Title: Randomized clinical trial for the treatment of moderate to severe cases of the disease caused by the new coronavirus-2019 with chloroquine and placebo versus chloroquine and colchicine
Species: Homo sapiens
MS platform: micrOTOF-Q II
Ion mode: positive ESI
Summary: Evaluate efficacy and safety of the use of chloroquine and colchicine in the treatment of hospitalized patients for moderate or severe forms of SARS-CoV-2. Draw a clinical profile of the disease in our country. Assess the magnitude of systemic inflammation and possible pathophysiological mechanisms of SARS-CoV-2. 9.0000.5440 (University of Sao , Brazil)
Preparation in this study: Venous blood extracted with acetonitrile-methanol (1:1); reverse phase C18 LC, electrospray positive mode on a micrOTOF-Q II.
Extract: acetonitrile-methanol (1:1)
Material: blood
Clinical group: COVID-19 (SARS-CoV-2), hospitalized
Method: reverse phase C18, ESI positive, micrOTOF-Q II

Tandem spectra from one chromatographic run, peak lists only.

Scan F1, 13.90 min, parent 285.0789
mz,intensity
92.0496,3
98.9989,2
114.0818,1
115.0512,4
117.0690,3
118.0615,4
119.0673,8
143.0628,2
144.0661,4
152.0645,2
154.0374,4
164.0609,4
177.0161,3
197.7929,1
203.0278,2
256.8925,1
257.0970,7
258.0817,2
259.0750,7
285.0779,100

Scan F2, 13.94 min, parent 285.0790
mz,intensity
90.0440,3
91.0448,3
92.0514,4
104.0474,2
105.0308,4
117.0721,3
118.0643,4
125.0055,3
137.0655,3
148.0672,2
154.0432,3
155.0732,1
195.8690,1
257.0958,3
259.0713,2
285.0759,100

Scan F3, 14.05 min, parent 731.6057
mz,intensity
124.9933,12
321.9278,10
345.1606,12
350.9285,11
365.9336,11
370.9025,10
405.9345,10
437.1880,15
447.0443,10
465.3611,10
470.9007,14
486.9128,15
492.8600,13
494.3311,10
514.8082,12
516.6616,13
520.2621,11
576.0198,11
581.3135,14
625.3781,13
651.8424,13
667.6536,19
671.0743,11
686.1204,12
697.1174,13
712.7432,15
729.5828,10
731.5970,100

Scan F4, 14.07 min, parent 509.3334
mz,intensity
98.9832,14
104.1303,18
125.0008,100
136.8846,14
147.0094,16
184.0790,6
283.1809,14
283.8858,10
291.9676,14
301.9391,11
311.1140,16
321.0714,10
372.9005,9
376.9172,10
386.8921,16
387.9727,12
393.0105,13
395.9199,8
415.2880,10
423.3033,15
424.1352,9
425.8099,11
462.1555,16
462.8981,11
464.8825,15
487.9026,9
503.0180,14
507.3953,11

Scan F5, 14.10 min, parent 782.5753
mz,intensity
124.9981,100
184.0705,94
290.9620,21
301.1361,23
321.9594,15
344.0532,17
371.7362,17
377.2249,20
394.8631,25
437.2701,15
484.2596,18
498.8443,27
507.2369,19
520.3650,20
535.8445,22
592.1223,17
608.1920,18
614.9822,21
631.7771,21
633.1595,25
640.9422,18
645.1998,18
648.2222,25
661.6602,18
680.3430,18
694.7889,17
723.9228,17
738.3860,24

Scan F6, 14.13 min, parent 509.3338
mz,intensity
104.0987,22
114.0846,17
124.9997,100
166.0303,13
184.0689,28
205.1380,12
271.1069,27
287.9799,14
312.0117,12
312.9865,20
315.0428,15
326.2757,22
327.2615,16
327.9377,12
333.9082,12
345.9289,18
357.9961,13
367.2461,15
370.8950,14
371.2863,21
386.8817,23
414.3243,18
426.8695,12
427.7071,17
435.8806,19
444.8489,21
462.9005,13
471.0989,15

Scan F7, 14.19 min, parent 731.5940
mz,intensity
102.0969,45
104.1012,49
105.0646,55
110.0553,49
184.0698,38
286.0148,53
318.0242,53
330.9271,54
342.0109,36
425.0650,40
469.4491,40
491.9765,43
570.3194,43
574.9314,48
576.9092,38
589.5020,53
599.9546,52
612.0915,37
616.0156,41
621.0118,43
624.2689,38
624.8186,37
639.9420,43
654.1450,39
674.7259,45
715.2513,41
721.1276,45
729.5995,100

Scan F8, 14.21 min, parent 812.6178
mz,intensity
184.0678,100
301.0932,51
339.3116,66
362.1999,90
395.1451,63
395.9769,95
405.9244,76
451.7784,44
457.1423,93
471.3340,83
488.2524,51
494.1371,80
500.1945,61
502.3062,66
562.4434,41
588.4224,95
592.9224,80
622.2211,85
629.4996,61
629.7911,46
640.7335,78
657.8206,80
678.6365,49
692.8802,51
696.8985,49
702.7000,80
764.0298,46
784.0494,90

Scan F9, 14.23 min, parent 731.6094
mz,intensity
120.0796,11
125.0068,24
184.0722,44
321.2694,14
344.8198,11
355.1118,14
360.8619,20
422.0018,11
435.8465,11
443.8890,17
444.8584,14
463.4398,19
477.9070,16
508.1199,14
510.3085,13
529.1828,22
555.2158,11
576.7138,12
581.8336,13
590.3501,14
602.8018,13
611.7205,12
655.9965,12
663.8220,12
691.8019,14
700.4247,14
707.8456,11
731.6030,100

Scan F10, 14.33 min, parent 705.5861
mz,intensity
125.9954,9
184.0757,28
291.0068,11
294.2284,9
319.1162,12
337.1436,11
358.2973,11
361.2545,10
385.9627,12
423.0448,10
425.3069,12
425.9427,11
470.1470,9
499.2266,9
520.3943,14
525.7007,9
530.9435,11
541.8601,13
542.3250,17
569.7740,13
588.8654,9
590.0074,10
622.0238,13
673.4643,10
687.5622,9
702.6581,11
703.5437,26
705.5895,100

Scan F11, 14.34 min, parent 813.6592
mz,intensity
124.9907,45
206.1509,54
275.9686,38
292.9767,35
303.0985,19
341.9731,43
355.1833,39
367.1808,24
454.2389,31
483.3215,27
502.3348,35
517.5230,28
519.8981,34
546.3168,44
579.8691,34
600.9346,34
660.7083,18
661.0970,23
679.3069,26
693.8091,26
700.2230,33
716.2548,41
740.1036,29
740.6794,28
764.9069,16
785.3786,34
796.1603,39
813.6698,100

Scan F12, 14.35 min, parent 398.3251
mz,intensity
95.0771,13
119.9745,10
230.8882,11
259.8553,12
269.1793,15
277.8615,12
294.8653,8
302.0210,9
305.9888,7
306.2061,4
315.0470,9
316.2534,6
317.1643,5
339.2863,9
340.8068,10
342.2518,4
346.0002,2
353.1083,11
396.1766,4
398.3235,100
